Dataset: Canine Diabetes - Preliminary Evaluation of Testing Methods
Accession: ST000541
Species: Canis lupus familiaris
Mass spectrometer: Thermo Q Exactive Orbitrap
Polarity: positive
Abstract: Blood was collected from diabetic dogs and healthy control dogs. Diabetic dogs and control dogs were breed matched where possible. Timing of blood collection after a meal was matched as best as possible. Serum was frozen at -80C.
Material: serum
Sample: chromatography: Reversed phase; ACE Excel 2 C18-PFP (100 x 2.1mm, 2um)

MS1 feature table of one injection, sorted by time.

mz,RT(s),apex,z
239.0995,68,6.3e5,-
109.5207,68,4.0e5,-
205.0016,68,2.5e5,-
118.5255,68,2.4e5,-
154.0472,68,1.7e5,-
182.0783,68,3.3e5,-
159.0758,68,2.6e5,-
176.0912,68,1.7e5,-
131.0810,68,2.3e5,-
129.1019,69,9.9e5,-
126.0662,69,3.4e5,-
226.1100,69,1.8e5,-
128.0817,69,5.7e5,-
86.0600,69,5.4e5,-
153.0656,69,5.2e5,1
148.0603,69,3.1e5,-
126.9981,69,2.1e5,-
134.9866,69,1.8e5,-
198.0869,69,2.6e5,-
242.1128,69,3.0e5,-
135.9452,69,2.4e5,-
116.9661,69,3.2e5,-
176.1026,70,7.6e5,-
173.0417,70,5.6e5,-
151.0598,70,4.1e5,-
129.0657,70,3.9e5,-
133.0496,70,2.6e5,-
173.0917,70,2.5e5,-
140.0316,71,8.2e5,1
100.0392,71,4.2e5,-
188.0913,71,1.7e5,-
152.0691,71,1.7e5,-
74.0235,71,1.3e6,-
170.0784,71,9.2e5,-
203.1133,71,6.0e5,-
255.1080,71,5.6e5,1
110.0123,71,4.1e5,-
76.0393,71,3.9e5,-
134.1173,71,3.1e5,-
85.5096,71,2.6e5,-
